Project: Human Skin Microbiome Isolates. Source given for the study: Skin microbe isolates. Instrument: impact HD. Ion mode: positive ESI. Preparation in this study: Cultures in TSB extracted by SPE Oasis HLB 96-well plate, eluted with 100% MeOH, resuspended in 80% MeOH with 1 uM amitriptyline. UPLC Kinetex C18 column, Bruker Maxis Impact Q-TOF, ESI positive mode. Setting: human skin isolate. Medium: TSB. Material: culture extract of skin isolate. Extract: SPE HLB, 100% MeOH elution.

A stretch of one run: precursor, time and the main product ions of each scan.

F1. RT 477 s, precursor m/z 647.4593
147.091; 97
291.101; 105
347.166; 226
348.174; 63
441.286; 207
442.290; 64
591.400; 77
608.416; 74
609.424; 39
647.458; 1000

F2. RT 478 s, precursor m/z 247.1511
83.028; 21
107.031; 93
120.054; 46
124.059; 1000
125.062; 103
148.062; 222
154.051; 36
165.091; 69

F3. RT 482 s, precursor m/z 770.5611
283.251; 805
284.251; 120
311.282; 1000
312.285; 182
340.312; 327
368.343; 325
380.305; 91
603.492; 100
767.476; 94
770.558; 388

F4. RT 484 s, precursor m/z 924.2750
223.047; 166
284.996; 157
299.049; 309
355.061; 1000
356.060; 307
357.057; 257
359.021; 302
371.093; 374
429.084; 261
430.083; 166

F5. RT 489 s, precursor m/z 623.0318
331.943; 143
393.963; 262
413.969; 142
415.965; 118
455.983; 183
475.990; 210
477.986; 385
540.003; 1000
558.014; 321
623.032; 804

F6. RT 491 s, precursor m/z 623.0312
351.950; 106
393.964; 240
413.970; 132
415.964; 146
455.983; 173
475.991; 221
477.985; 363
540.004; 1000
558.014; 302
623.031; 786

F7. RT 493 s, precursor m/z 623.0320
331.942; 111
393.963; 244
413.972; 149
415.966; 101
455.983; 228
475.990; 222
477.985; 446
540.004; 1000
558.013; 336
623.033; 752

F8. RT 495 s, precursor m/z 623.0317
331.943; 142
393.963; 215
413.971; 160
415.966; 131
455.982; 186
475.989; 206
477.984; 399
540.004; 1000
558.015; 360
623.031; 803

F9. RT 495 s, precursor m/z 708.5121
439.197; 185
495.262; 807
496.265; 308
551.327; 1000
552.328; 386
553.330; 84
607.388; 876
608.394; 316
663.457; 567
664.456; 341

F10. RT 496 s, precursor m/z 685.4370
685.437; 1000

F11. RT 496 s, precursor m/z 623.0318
393.963; 273
413.970; 131
415.965; 117
455.981; 200
475.989; 215
477.985; 430
540.003; 1000
541.008; 113
558.014; 311
623.032; 715

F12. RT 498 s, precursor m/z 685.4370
685.437; 1000

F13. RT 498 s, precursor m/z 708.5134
439.196; 218
495.263; 983
496.266; 326
551.327; 1000
552.330; 416
607.392; 851
608.393; 407
609.396; 83
663.456; 539
664.458; 294

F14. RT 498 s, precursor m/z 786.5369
105.040; 239
122.069; 197
124.059; 1000
495.260; 386
551.327; 465
552.330; 217
607.389; 498
608.394; 246
663.453; 338
664.458; 228

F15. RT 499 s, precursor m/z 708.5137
439.200; 147
495.262; 798
496.264; 294
551.327; 1000
552.330; 420
553.339; 77
607.391; 826
608.395; 332
663.452; 519
664.455; 265

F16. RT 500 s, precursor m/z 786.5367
105.039; 218
122.068; 223
124.059; 1000
495.263; 339
496.269; 126
551.326; 478
552.329; 176
607.392; 533
608.395; 234
663.455; 415

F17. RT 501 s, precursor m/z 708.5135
439.199; 161
495.263; 890
496.265; 284
551.326; 1000
552.331; 323
607.390; 878
608.395; 396
609.398; 106
663.455; 486
664.458; 289

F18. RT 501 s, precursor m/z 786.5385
105.040; 203
122.069; 212
124.059; 1000
495.261; 449
551.326; 626
552.330; 204
607.392; 548
608.395; 260
663.455; 457
664.459; 158

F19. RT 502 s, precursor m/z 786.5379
105.040; 217
122.068; 179
124.059; 1000
495.263; 407
551.326; 488
552.329; 208
607.388; 407
608.396; 184
663.454; 326
664.459; 149

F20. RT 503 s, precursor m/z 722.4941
495.263; 145
496.266; 53
551.327; 172
552.330; 56
607.391; 137
608.394; 56
663.454; 59
664.459; 41
685.437; 1000
686.440; 332

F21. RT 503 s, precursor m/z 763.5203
101.040; 1000
102.042; 72
102.097; 134
495.265; 169
551.329; 187
607.391; 268
608.395; 84
631.530; 322
663.453; 174
664.459; 69

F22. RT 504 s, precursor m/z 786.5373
105.040; 95
124.060; 1000
495.263; 451
496.266; 151
551.327; 399
552.329; 153
607.391; 403
608.393; 154
663.453; 271
664.457; 138

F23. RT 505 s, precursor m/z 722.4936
495.262; 197
496.265; 59
551.327; 195
552.330; 67
607.391; 158
608.395; 70
663.457; 66
664.458; 44
685.437; 1000
686.441; 324

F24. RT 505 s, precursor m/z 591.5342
95.055; 67
109.071; 72
121.072; 93
123.089; 67
125.068; 69
297.229; 101
311.245; 1000
312.249; 242
325.259; 149
326.261; 64

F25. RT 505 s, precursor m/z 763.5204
101.041; 1000
102.097; 228
495.264; 208
496.278; 77
551.325; 290
607.390; 266
608.392; 149
631.525; 186
663.456; 155
664.457; 101

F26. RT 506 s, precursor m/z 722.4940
495.263; 180
496.265; 50
551.326; 180
552.331; 64
607.390; 151
608.393; 63
663.456; 73
664.459; 35
685.437; 1000
686.440; 308

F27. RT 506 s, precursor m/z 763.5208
101.040; 1000
102.044; 143
102.097; 160
495.258; 254
551.325; 405
607.390; 218
608.392; 169
631.526; 198
663.451; 151
664.321; 154

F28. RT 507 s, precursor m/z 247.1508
66.000; 26
83.026; 54
98.030; 21
107.030; 86
120.055; 21
124.060; 1000
125.064; 110
148.062; 201
165.091; 69
166.090; 23

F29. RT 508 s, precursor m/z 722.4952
495.264; 119
496.267; 29
551.327; 115
552.330; 44
607.391; 102
608.393; 49
663.452; 57
664.456; 29
685.437; 1000
686.440; 307

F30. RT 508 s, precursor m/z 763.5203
101.040; 1000
102.097; 134
495.261; 246
496.265; 97
551.329; 172
552.328; 65
607.386; 139
608.386; 72
631.526; 192
663.457; 107

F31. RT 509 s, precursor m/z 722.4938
495.262; 115
496.264; 37
551.327; 120
552.330; 46
607.391; 105
608.394; 45
663.453; 53
664.459; 25
685.437; 1000
686.441; 344

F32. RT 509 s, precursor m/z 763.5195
101.040; 1000
102.097; 92
495.262; 233
551.327; 254
552.328; 79
607.391; 160
608.390; 96
631.528; 235
632.532; 77
663.459; 168

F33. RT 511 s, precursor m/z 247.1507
83.028; 24
107.029; 43
120.053; 39
124.059; 1000
125.062; 60
148.062; 334
165.090; 131
189.088; 30
245.192; 25

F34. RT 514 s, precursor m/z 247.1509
83.027; 42
107.030; 85
124.059; 1000
125.061; 76
148.062; 271
149.063; 33
165.090; 121

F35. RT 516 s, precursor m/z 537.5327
256.248; 35
281.283; 90
282.266; 1000
283.269; 179
284.276; 23
299.295; 164
300.297; 27

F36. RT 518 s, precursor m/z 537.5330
254.237; 22
281.280; 156
282.266; 1000
283.268; 254
284.276; 33
299.295; 188
300.297; 40
535.318; 22

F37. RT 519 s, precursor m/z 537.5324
281.282; 165
282.266; 1000
283.268; 213
284.273; 32
299.293; 143
300.298; 46
310.298; 20
537.532; 23

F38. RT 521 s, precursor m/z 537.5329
256.249; 35
281.280; 137
282.266; 1000
283.269; 235
284.274; 21
299.292; 125
300.297; 39
311.284; 24

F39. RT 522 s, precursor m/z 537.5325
256.247; 61
281.281; 138
282.266; 1000
283.269; 248
284.282; 36
299.293; 174
300.299; 58
311.284; 45

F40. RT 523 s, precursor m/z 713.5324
194.984; 131
645.543; 1000
646.547; 386
647.552; 73
648.558; 20

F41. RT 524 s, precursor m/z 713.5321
194.983; 204
311.285; 22
523.463; 31
579.469; 50
645.544; 1000
646.547; 504
647.550; 130
648.548; 26
711.435; 51

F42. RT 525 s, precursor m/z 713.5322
136.993; 56
194.983; 375
523.470; 72
524.468; 47
579.474; 46
593.507; 31
645.544; 1000
646.547; 536
647.556; 140

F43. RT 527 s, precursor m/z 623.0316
331.941; 112
393.963; 233
413.971; 163
415.966; 136
455.981; 163
475.991; 196
477.982; 369
540.005; 1000
558.016; 264
623.031; 744

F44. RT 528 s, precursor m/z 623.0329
331.946; 112
393.962; 189
413.972; 111
415.966; 111
455.982; 138
475.988; 239
477.984; 407
540.005; 1000
558.016; 319
623.031; 660

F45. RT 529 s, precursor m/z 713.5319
194.983; 271
311.286; 25
523.477; 37
645.542; 1000
646.547; 435
647.548; 105
648.553; 20

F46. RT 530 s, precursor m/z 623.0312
331.943; 102
393.962; 200
413.971; 153
415.966; 126
455.984; 167
475.991; 190
477.986; 283
540.005; 1000
558.015; 257
623.032; 625

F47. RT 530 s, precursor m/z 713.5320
136.994; 31
194.983; 277
226.932; 22
523.465; 96
645.544; 1000
646.547; 496
647.547; 118

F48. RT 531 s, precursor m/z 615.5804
237.097; 29
615.579; 1000

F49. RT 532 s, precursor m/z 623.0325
289.932; 108
393.967; 205
415.965; 156
455.986; 152
475.987; 246
477.985; 346
540.004; 1000
541.005; 164
558.015; 346
623.032; 763

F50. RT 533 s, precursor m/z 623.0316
331.945; 155
393.963; 166
413.969; 139
415.961; 140
455.984; 163
475.988; 203
477.987; 332
540.004; 1000
558.014; 345
623.033; 691

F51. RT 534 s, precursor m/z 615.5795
95.054; 22
197.059; 23
283.247; 30
325.265; 30
539.999; 31
613.316; 20
613.541; 35
615.581; 1000

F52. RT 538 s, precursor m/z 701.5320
136.992; 33
194.983; 20
567.471; 29
633.544; 1000
634.546; 470
635.547; 118
636.551; 21

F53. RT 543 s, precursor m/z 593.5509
95.054; 115
309.315; 131
310.300; 1000
311.246; 590
311.301; 331
312.248; 107
313.263; 448
325.263; 407
326.271; 111
327.326; 296

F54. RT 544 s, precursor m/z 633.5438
310.295; 47
567.466; 146
568.472; 69
633.544; 1000

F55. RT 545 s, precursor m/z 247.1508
83.028; 41
107.031; 70
124.060; 1000
125.062; 37
148.062; 256
149.065; 24
165.090; 126
189.096; 29

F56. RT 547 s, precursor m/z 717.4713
95.056; 22
194.982; 1000
195.987; 30
523.473; 201
524.475; 101
545.448; 28
633.544; 79
634.539; 33
659.559; 80
717.468; 179

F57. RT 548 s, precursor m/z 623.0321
331.943; 121
393.963; 195
413.971; 129
415.966; 129
455.983; 175
475.989; 177
477.985; 420
540.003; 1000
558.015; 289
623.031; 818

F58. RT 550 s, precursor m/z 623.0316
331.942; 121
393.962; 225
413.972; 186
415.966; 169
455.984; 154
475.989; 228
477.985; 343
540.004; 1000
558.016; 300
623.031; 787

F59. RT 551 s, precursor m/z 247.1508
83.027; 41
107.031; 77
124.059; 1000
125.062; 43
148.062; 280
165.090; 106
189.093; 26

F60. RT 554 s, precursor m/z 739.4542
158.941; 42
198.954; 770
216.966; 93
226.934; 71
287.182; 69
423.179; 41
475.236; 64
497.222; 89
607.527; 44
739.452; 1000
